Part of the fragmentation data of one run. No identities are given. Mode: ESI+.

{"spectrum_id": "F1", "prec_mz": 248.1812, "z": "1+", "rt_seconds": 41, "masses": [80.9486,126.1281,127.1248,128.1349,129.1317,130.0633,130.1415,131.1383,132.0700,134.0766,148.0734,230.1705,248.1809], "heights": [12,174,143,180,265,18,297,285,13,9,10,12,999]}

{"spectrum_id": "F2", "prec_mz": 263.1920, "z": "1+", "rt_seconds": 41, "masses": [82.9456,87.0559,88.0594,127.1252,129.0574,129.1318,130.1417,131.1385,142.9484,164.9303,230.1706,245.1815,263.1919], "heights": [39,37,41,257,32,653,460,678,123,999,49,226,944]}

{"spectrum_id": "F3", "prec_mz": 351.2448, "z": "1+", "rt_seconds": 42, "masses": [59.0612,80.9486,82.9457,96.9225,98.9198,128.1350,129.1317,130.1419,131.1384,142.9482,144.0636,164.9304,186.9125,187.0689,244.8714,246.8684,283.0708,291.0449,292.0475,292.1453,293.0412,351.2447], "heights": [78,393,296,658,363,48,66,77,83,117,53,999,201,79,101,93,117,592,53,315,153,231]}

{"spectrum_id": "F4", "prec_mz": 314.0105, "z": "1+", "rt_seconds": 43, "masses": [62.9826,80.9486,82.9456,96.9224,104.0088,118.9932,135.9808,136.9647,137.0041,144.0634,164.9305,168.0636,182.0249,186.0741,196.8649,198.8627,204.9911,256.8207,296.0003,296.1276,297.1229,314.0107], "heights": [165,999,458,124,80,41,245,779,62,89,110,82,285,43,62,61,121,38,807,91,86,924]}

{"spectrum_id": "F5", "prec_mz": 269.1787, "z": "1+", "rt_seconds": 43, "masses": [80.9486,82.9456,115.0217,160.0429,164.9303,208.8728,269.1790], "heights": [999,556,91,34,30,88,315]}

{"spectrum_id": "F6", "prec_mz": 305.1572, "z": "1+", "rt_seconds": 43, "masses": [80.9486,138.9066,142.9482,305.1572], "heights": [112,15,9,999]}

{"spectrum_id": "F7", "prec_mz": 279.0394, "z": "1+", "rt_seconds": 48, "masses": [57.0708,59.0613,80.9486,82.9457,149.0236,164.9304,279.0398], "heights": [46,48,97,165,999,80,156]}

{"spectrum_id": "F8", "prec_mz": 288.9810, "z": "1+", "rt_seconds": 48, "masses": [80.9487,147.0532,148.0569,162.0766,288.9815], "heights": [114,999,40,131,131]}

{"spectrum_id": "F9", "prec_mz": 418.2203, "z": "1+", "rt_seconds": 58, "masses": [91.0549,107.0861,119.0860,120.0893,121.0926,135.0807], "heights": [36,30,999,682,177,31]}

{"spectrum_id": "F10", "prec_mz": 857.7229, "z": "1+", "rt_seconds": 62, "masses": [88.0764,256.2638,274.2743,318.3008,319.3033], "heights": [69,246,118,999,96]}

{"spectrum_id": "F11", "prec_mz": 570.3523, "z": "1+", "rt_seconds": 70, "masses": [59.0613,60.0817,61.0406,86.0972,104.1076,125.0002,139.0158,184.0737,198.0894,512.2995,513.3025], "heights": [31,42,33,206,35,67,46,999,45,432,59]}

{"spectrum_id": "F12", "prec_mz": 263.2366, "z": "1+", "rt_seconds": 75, "masses": [57.0709,67.0550,69.0708,79.0551,81.0707,83.0499,93.0706,95.0863,105.0706,107.0860,109.1018,119.0859,121.1015,123.1173,129.1319,130.0502,131.1385,133.0654,133.1017,204.1421,245.2275,263.2367], "heights": [137,582,140,189,837,131,173,827,160,134,461,191,205,233,203,432,203,152,133,178,286,999]}

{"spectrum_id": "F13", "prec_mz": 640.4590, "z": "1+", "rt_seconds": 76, "masses": [312.1840,312.2208,313.2238], "heights": [32,999,115]}

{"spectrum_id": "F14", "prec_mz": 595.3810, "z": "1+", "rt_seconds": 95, "masses": [59.0615,86.9434,88.1127,127.0372,155.0675,168.8545,171.0630,339.1814,342.3250,457.3527,509.2742,526.2534,595.3825], "heights": [10,11,110,15,21,10,15,12,11,44,40,11,999]}

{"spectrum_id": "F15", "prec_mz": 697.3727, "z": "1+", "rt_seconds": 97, "masses": [59.0613,697.3722], "heights": [999,176]}

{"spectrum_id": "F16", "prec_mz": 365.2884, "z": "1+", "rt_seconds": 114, "masses": [83.0224,88.1129,102.1286,305.2561,365.2895], "heights": [110,356,13,65,999]}

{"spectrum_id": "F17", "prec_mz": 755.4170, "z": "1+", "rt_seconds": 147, "masses": [59.0613,88.1128,755.4168], "heights": [999,157,111]}

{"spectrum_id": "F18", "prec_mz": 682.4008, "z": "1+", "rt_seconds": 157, "masses": [57.0707,119.0859,165.0317,173.0370,229.1000,241.0625,297.1266,353.1887,354.1923,361.6637,382.4127,518.5598,525.2202,581.2786,582.2799,636.0231,637.3439,638.3491,682.3993], "heights": [49,38,811,59,42,162,201,447,68,41,36,39,105,236,51,35,999,222,69]}

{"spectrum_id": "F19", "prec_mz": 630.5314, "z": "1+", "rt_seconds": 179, "masses": [59.0615,74.0609,131.1475,140.1073,156.1799,202.2357,283.2689,364.2844,382.9843,476.2833,476.4102,518.4045,571.9977,601.9338,630.5295], "heights": [73,117,69,108,66,70,72,117,90,72,147,121,71,84,999]}

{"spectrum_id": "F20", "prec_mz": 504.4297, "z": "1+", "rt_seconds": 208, "masses": [50.0481,59.0612,164.0834,165.0914,236.2893,428.3641,429.3730,446.3754], "heights": [43,999,234,599,56,732,62,105]}

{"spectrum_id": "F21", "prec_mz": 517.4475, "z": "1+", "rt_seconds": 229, "masses": [59.0830,91.9581,128.9704,140.1074,209.1515,228.1725,249.1824,251.1983,265.2871,277.2150,363.3232,405.3234,408.9464,501.4161,517.4479], "heights": [22,33,31,136,41,29,41,637,32,36,274,248,34,35,999]}

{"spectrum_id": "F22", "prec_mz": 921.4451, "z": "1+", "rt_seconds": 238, "masses": [89.0047,98.0773,252.8434,301.1418,315.8499,371.0250,643.2943,644.2981], "heights": [41,37,44,400,55,46,999,106]}

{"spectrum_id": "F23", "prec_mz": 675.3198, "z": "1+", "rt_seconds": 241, "masses": [85.9115,92.0841,136.0960,165.0315,240.0393,323.1371,353.1898,442.1832,675.3205], "heights": [15,20,16,108,21,25,39,17,999]}

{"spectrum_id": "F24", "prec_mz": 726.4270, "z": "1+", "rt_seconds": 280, "masses": [83.0500,88.1130,101.0604,117.0105,147.0207,165.0312,175.0157,178.0751,181.0266,227.0475,231.0787,275.0690,313.1186,331.1308,369.1832,377.0908,387.1938,433.1546,583.2595,639.3234,640.3232,681.3732], "heights": [359,46,46,424,202,50,551,39,272,54,54,84,55,985,155,394,339,672,167,999,72,59]}

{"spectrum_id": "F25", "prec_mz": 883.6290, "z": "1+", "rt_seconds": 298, "masses": [127.1126,189.0165,301.1419,327.2533,349.2360,413.2672,413.3223,414.2710,493.3514,494.3557,576.7125], "heights": [82,33,117,119,103,999,33,112,777,117,32]}

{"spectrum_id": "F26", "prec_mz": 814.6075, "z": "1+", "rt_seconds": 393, "masses": [86.0972,125.0004,184.0737,756.5508], "heights": [149,71,999,169]}

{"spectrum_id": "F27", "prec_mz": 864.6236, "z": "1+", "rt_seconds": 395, "masses": [86.0972,125.0004,184.0738,806.5712,807.5675], "heights": [214,107,999,183,58]}

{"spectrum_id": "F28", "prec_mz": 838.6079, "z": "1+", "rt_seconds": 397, "masses": [60.0818,86.0971,125.0004,184.0737,780.5502,781.5656], "heights": [42,162,81,999,120,45]}

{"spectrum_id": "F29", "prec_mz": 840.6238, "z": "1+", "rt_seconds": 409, "masses": [86.0972,125.0004,184.0738,782.5700], "heights": [139,75,999,141]}

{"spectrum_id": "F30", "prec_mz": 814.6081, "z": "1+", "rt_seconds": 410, "masses": [86.0972,125.0003,184.0738,756.5526], "heights": [160,60,999,151]}

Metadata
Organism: Homo sapiens
Material: plasma
Extract: chloroform/methanol (2:1)
Method: positive mode (ESI+)
Title: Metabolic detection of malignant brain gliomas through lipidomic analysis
